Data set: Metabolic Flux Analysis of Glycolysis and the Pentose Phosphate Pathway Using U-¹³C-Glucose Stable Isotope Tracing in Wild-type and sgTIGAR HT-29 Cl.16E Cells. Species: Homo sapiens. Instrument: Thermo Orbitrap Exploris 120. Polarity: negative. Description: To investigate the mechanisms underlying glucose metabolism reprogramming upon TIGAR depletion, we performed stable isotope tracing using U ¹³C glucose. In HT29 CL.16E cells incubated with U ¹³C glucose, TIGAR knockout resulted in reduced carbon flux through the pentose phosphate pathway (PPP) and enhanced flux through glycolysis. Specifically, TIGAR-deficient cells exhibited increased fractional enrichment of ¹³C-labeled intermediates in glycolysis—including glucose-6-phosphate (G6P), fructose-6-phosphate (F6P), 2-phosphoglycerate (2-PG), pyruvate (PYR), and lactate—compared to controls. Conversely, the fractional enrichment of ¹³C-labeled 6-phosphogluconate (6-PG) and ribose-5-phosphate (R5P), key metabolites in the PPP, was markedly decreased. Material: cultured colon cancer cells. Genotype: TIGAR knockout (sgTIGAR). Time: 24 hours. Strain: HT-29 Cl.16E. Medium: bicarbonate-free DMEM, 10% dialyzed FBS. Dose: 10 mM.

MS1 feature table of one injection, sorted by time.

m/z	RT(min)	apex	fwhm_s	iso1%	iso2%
583.371	0.55	1.9e6	2	30	16
303.064	0.55	1.5e6	1	-	-
557.357	0.55	1.2e6	2	23	12
464.315	0.55	1.1e6	2	24	-
571.404	0.55	1.1e6	2	39	99
480.310	0.55	1.0e6	2	28	-
277.018	0.55	8.8e5	1	-	-
569.398	0.55	7.8e5	2	-	-
602.347	0.55	6.7e5	2	35	-
305.061	0.55	5.9e5	1	-	-
570.401	0.55	5.9e5	2	-	-
249.032	0.55	4.9e5	1	-	-
163.061	0.55	4.9e5	2	-	-
557.424	0.55	4.6e5	1	25	-
401.088	0.55	4.3e5	1	-	-
568.395	0.55	4.3e5	2	-	-
198.077	0.55	4.2e5	1	-	-
559.431	0.55	4.1e5	2	-	-
543.377	0.55	4.0e5	1	-	-
339.041	0.55	4.0e5	1	-	-
578.346	0.55	3.9e5	2	35	-
567.390	0.55	3.9e5	2	-	-
462.299	0.55	3.5e5	2	-	-
185.118	0.55	3.5e5	2	-	-
599.425	0.55	3.3e5	2	-	-
94.030	0.55	3.3e5	1	-	-
129.092	0.55	3.2e5	1	-	-
555.417	0.55	3.2e5	1	-	-
537.331	0.55	2.8e5	2	-	-
295.155	0.55	2.5e5	1	-	-
810.512	0.55	2.4e5	2	47	-
636.350	0.55	2.3e5	2	-	-
597.419	0.55	2.2e5	2	-	-
449.327	0.55	2.2e5	2	-	-
840.614	0.55	2.2e5	2	-	-
822.552	0.55	2.2e5	2	68	-
227.129	0.55	2.1e5	2	-	-
341.038	0.55	2.1e5	2	-	-
836.600	0.55	2.0e5	2	-	-
600.331	0.55	1.9e5	2	-	-
436.283	0.55	1.8e6	2	24	-
500.278	0.55	1.5e6	2	30	-
498.263	0.55	1.5e6	2	23	-
524.278	0.55	1.2e6	1	31	-
221.082	0.55	9.6e5	1	-	-
285.126	0.55	9.1e5	1	-	-
527.288	0.55	7.6e5	2	31	-
450.207	0.55	7.0e5	1	-	-
503.288	0.55	6.7e5	2	-	-
514.325	0.55	6.7e5	1	27	-
540.367	0.55	6.4e5	2	37	-
555.340	0.55	6.4e5	2	26	-
699.417	0.55	6.3e5	2	46	-
526.315	0.55	5.8e5	2	33	-
481.304	0.55	5.2e5	1	-	-
526.295	0.55	4.6e5	2	-	-
529.304	0.55	4.5e5	1	30	-
705.438	0.55	4.4e5	2	36	-
177.092	0.55	4.1e5	1	-	-
365.118	0.55	3.9e5	1	-	-
452.278	0.55	3.7e5	2	25	-
439.293	0.55	3.5e5	1	-	-
302.102	0.55	3.3e5	1	-	-
713.397	0.55	3.3e5	1	44	-
566.346	0.55	3.2e5	2	-	-
513.202	0.55	3.1e5	1	-	-
173.118	0.55	3.1e5	1	-	-
453.340	0.55	2.8e5	1	-	-
476.278	0.55	2.6e5	1	-	-
455.347	0.55	2.6e5	1	-	-
502.295	0.55	2.6e5	1	-	-
653.376	0.55	2.4e5	1	-	-
567.380	0.55	2.2e5	1	-	-
714.467	0.55	2.2e5	2	-	-
459.197	0.55	2.1e5	1	-	-
451.334	0.55	2.0e5	1	-	-
702.392	0.55	2.0e5	1	-	-
123.902	0.55	1.9e5	2	-	-
329.191	0.56	1.5e6	1	18	-
498.289	0.56	1.1e6	2	25	-
134.047	0.56	7.9e5	2	-	-
450.263	0.56	6.6e5	2	25	-
501.272	0.56	4.0e5	2	-	-
135.051	0.56	3.4e5	1	-	-
301.099	0.56	3.4e5	1	-	-
639.396	0.56	3.3e5	2	32	-
171.103	0.56	2.9e5	2	-	-
270.117	0.56	2.5e5	2	-	-
136.054	0.56	2.3e5	1	-	-
645.416	0.56	2.2e5	2	-	-
303.106	0.56	2.2e5	1	-	-
289.102	0.56	9.5e5	2	14	-
333.092	0.56	5.2e5	2	16	-
418.069	0.57	8.3e5	2	19	-
74.007	0.57	5.7e5	2	-	-
415.095	0.57	3.4e5	2	-	-
188.039	0.57	7.8e5	2	-	-
201.026	0.58	4.1e5	30	-	-
112.986	0.58	1.1e6	3	-	-
154.947	0.59	1.9e5	69	-	-
141.017	0.59	2.0e6	17	-	-
188.986	0.59	3.4e5	2	-	-
207.012	0.71	1.9e5	9	-	-
129.056	0.78	1.5e6	2	-	-
115.076	0.79	2.1e5	6	-	-
371.059	0.82	6.6e5	13	20	-
182.046	0.82	5.0e5	5	10	-
119.947	0.82	3.3e5	15	-	-
111.020	0.83	2.0e5	4	-	-
116.929	0.85	5.8e5	1	-	-
214.033	0.87	5.9e5	7	-	-
211.059	0.87	3.6e5	8	11	-
165.078	0.89	3.9e5	5	9	-
149.061	0.89	2.2e5	8	16	-
137.083	0.89	2.2e5	5	-	-
80.965	0.90	6.7e5	3	-	-
95.025	0.90	3.0e5	2	-	-
77.015	0.90	1.9e5	2	-	-
119.947	0.92	3.2e5	5	-	-
151.059	0.94	2.5e5	1	-	-
142.087	0.94	3.1e5	7	10	-
138.056	0.96	6.3e5	2	8	-
169.070	0.96	5.6e5	2	-	-
122.061	0.97	4.9e5	5	8	-
116.929	0.98	6.1e5	1	-	-
73.030	0.98	2.7e5	3	-	-
116.929	0.99	7.1e5	2	-	-
119.947	0.99	3.3e5	2	-	-
143.991	1.00	3.6e5	32	-	-
201.025	1.00	2.8e5	2	-	-
116.929	1.02	6.7e5	3	-	-
119.947	1.03	3.4e5	2	-	-
141.017	1.05	1.9e6	26	-	-
134.895	1.05	2.7e5	1	-	-
73.030	1.05	2.5e5	11	-	-
201.025	1.06	2.9e5	4	-	-
184.070	1.07	8.1e5	2	5	-
168.989	1.08	5.4e5	14	-	-
101.061	1.08	1.7e6	8	7	-
438.027	1.08	7.1e5	9	-	-
268.044	1.09	5.1e5	5	11	-
134.895	1.09	2.9e5	3	-	-
287.051	1.09	2.3e5	5	-	-
139.076	1.09	7.0e5	5	-	-
391.005	1.10	2.2e5	9	-	-
460.009	1.10	2.1e5	10	-	-
375.031	1.10	1.1e6	9	22	-
457.034	1.10	3.6e5	10	-	-
119.947	1.12	3.3e5	2	-	-
116.929	1.13	6.5e5	7	-	-
134.895	1.13	2.6e5	4	-	-
201.026	1.13	3.0e5	7	-	-
115.040	1.14	2.5e5	1	-	-
119.947	1.16	3.4e5	2	-	-
115.040	1.16	3.9e5	5	7	-
246.008	1.17	3.2e5	4	9	-
134.047	1.17	2.9e5	2	-	-
168.989	1.19	4.6e5	3	-	-
134.895	1.19	2.3e5	8	-	-
134.047	1.20	4.4e5	6	-	-
116.929	1.22	6.2e5	3	-	-
143.991	1.23	3.5e5	8	-	-
82.954	1.23	2.9e5	3	-	-
522.284	1.25	3.1e5	39	-	-
168.989	1.28	4.6e5	9	-	-
119.947	1.28	3.6e5	10	-	-
248.023	1.29	3.0e5	4	-	-
85.004	1.32	3.5e5	41	-	-
143.991	1.33	3.8e5	14	-	-
211.883	1.34	2.8e5	2	-	-
126.905	1.34	2.0e6	2	-	-
239.103	1.35	2.5e5	10	11	-
116.929	1.36	5.9e5	13	-	-
119.947	1.37	3.7e5	11	-	-
87.045	1.38	2.1e5	2	-	-
205.119	1.39	4.5e5	8	8	-
87.045	1.40	2.5e5	5	-	-
73.030	1.40	2.2e5	4	-	-
243.062	1.41	5.5e5	4	10	-
600.314	1.42	2.0e5	29	-	-
597.305	1.43	3.1e5	42	31	-
121.030	1.46	9.3e5	5	9	-
112.052	1.47	6.6e5	3	-	-
192.067	1.48	2.8e5	7	-	-
223.020	1.49	2.0e5	39	-	-
83.025	1.50	3.8e5	3	4	-
101.061	1.51	3.0e5	2	-	-
195.087	1.54	7.4e5	4	-	-
234.992	1.54	3.2e5	4	8	-
305.023	1.54	2.7e5	40	-	-
135.066	1.54	2.0e5	4	7	-
143.991	1.55	4.1e5	4	-	-
168.989	1.55	4.6e5	4	-	-
209.046	1.56	2.0e5	3	-	-
119.947	1.56	2.4e5	1	-	-
168.989	1.57	5.7e5	13	-	-
171.885	1.57	4.3e5	1	-	-
217.878	1.57	2.5e5	1	-	-
518.824	1.58	2.1e5	4	-	-
672.805	1.59	8.5e5	4	-	-
